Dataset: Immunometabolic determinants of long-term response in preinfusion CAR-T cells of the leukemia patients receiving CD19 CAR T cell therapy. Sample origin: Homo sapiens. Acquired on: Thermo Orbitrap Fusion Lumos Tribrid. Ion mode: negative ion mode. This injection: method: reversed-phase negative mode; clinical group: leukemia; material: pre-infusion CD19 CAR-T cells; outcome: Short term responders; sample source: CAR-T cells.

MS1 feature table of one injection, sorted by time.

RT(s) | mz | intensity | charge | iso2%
615 | 617.0257 | 5.6e4 | - | -
616 | 137.8921 | 1.0e5 | - | -
616 | 257.0053 | 7.2e4 | - | -
616 | 169.8345 | 6.7e4 | - | -
616 | 589.0325 | 6.0e4 | - | -
617 | 202.1025 | 2.8e5 | - | -
617 | 551.0338 | 1.6e5 | - | -
617 | 197.8090 | 8.8e4 | - | -
617 | 412.9869 | 8.6e4 | - | -
617 | 132.8681 | 6.9e4 | - | -
617 | 245.0041 | 6.5e4 | - | -
617 | 178.2924 | 6.0e4 | - | -
617 | 639.0300 | 5.9e4 | - | -
617 | 204.9881 | 5.8e4 | - | -
617 | 277.0105 | 5.6e4 | - | -
617 | 499.0407 | 5.5e4 | - | -
617 | 416.9814 | 5.1e4 | - | -
617 | 202.0519 | 3.5e5 | - | -
617 | 202.1087 | 2.3e5 | - | -
617 | 201.3519 | 1.7e5 | - | -
617 | 202.8097 | 1.6e5 | - | -
617 | 808.2860 | 1.4e5 | - | -
617 | 651.0279 | 7.1e4 | - | -
617 | 292.9860 | 6.8e4 | - | -
617 | 613.0124 | 6.4e4 | - | -
617 | 581.0063 | 6.0e4 | - | -
617 | 665.0428 | 5.9e4 | - | -
617 | 327.0079 | 5.9e4 | - | -
617 | 693.0365 | 5.8e4 | - | -
617 | 330.9826 | 5.6e4 | - | -
617 | 178.9939 | 5.2e4 | - | -
617 | 545.0444 | 5.1e4 | - | -
618 | 427.2346 | 2.0e5 | - | -
620 | 599.0359 | 6.7e4 | - | -
620 | 477.0374 | 6.1e4 | - | -
620 | 369.0362 | 5.3e4 | - | -
620 | 334.9775 | 5.1e4 | - | -
621 | 216.8539 | 2.5e5 | - | -
622 | 647.0526 | 5.7e4 | - | -
622 | 603.0103 | 5.6e4 | - | -
